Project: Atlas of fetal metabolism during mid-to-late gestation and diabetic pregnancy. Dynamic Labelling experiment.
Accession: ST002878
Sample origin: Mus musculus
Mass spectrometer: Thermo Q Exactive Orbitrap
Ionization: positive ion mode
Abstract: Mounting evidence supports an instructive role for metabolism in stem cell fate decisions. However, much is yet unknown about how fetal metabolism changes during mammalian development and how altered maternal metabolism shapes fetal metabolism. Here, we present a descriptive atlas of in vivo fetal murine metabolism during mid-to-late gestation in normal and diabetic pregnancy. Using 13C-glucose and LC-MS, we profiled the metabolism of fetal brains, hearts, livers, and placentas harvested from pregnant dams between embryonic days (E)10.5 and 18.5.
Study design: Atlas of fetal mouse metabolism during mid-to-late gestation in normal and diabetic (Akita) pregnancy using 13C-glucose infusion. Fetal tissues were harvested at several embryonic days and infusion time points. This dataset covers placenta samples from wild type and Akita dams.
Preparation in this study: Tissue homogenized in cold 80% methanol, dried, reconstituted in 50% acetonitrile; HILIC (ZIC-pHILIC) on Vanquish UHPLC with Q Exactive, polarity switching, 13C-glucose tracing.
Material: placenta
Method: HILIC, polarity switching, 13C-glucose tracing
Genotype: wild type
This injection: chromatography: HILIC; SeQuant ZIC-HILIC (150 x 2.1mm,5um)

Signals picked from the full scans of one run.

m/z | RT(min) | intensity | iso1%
118.0646 | 7.88 | 4.6e4 | -
278.1240 | 7.88 | 3.7e4 | -
378.0700 | 7.88 | 2.8e4 | -
245.0604 | 7.88 | 2.6e4 | -
118.0549 | 7.88 | 2.0e4 | -
282.1174 | 7.88 | 2.0e4 | -
308.0630 | 7.88 | 1.3e4 | -
260.0521 | 7.88 | 1.2e4 | -
489.1492 | 7.88 | 1.0e4 | -
97.0287 | 7.94 | 7.9e4 | -
76.0398 | 7.94 | 6.8e4 | -
362.9976 | 7.94 | 3.5e4 | -
100.0508 | 7.94 | 3.0e4 | -
189.0977 | 7.94 | 2.7e4 | -
347.0238 | 7.94 | 2.2e4 | -
213.0152 | 7.94 | 2.2e4 | -
549.0507 | 7.94 | 2.1e4 | -
156.0166 | 7.94 | 1.8e4 | -
284.0522 | 7.94 | 1.8e4 | -
73.0402 | 7.94 | 1.7e4 | -
112.1088 | 7.94 | 1.7e4 | -
72.0562 | 7.94 | 1.6e4 | -
218.1495 | 7.94 | 1.6e4 | -
384.9796 | 7.94 | 1.3e4 | -
533.0769 | 7.94 | 1.1e4 | -
269.0761 | 7.94 | 8.5e3 | -
249.0626 | 7.94 | 6.4e3 | -
457.1671 | 7.99 | 4.1e4 | -
249.9984 | 7.99 | 3.8e4 | -
216.0139 | 7.99 | 3.7e4 | -
229.0874 | 7.99 | 3.1e4 | -
231.9876 | 7.99 | 2.8e4 | -
246.1556 | 7.99 | 2.2e4 | -
152.0218 | 7.99 | 2.1e4 | -
266.8648 | 7.99 | 2.0e4 | -
136.0479 | 7.99 | 1.8e4 | -
253.9697 | 7.99 | 1.6e4 | -
234.0244 | 7.99 | 1.6e4 | -
122.0963 | 7.99 | 1.1e4 | -
246.0790 | 7.99 | 9.3e3 | -
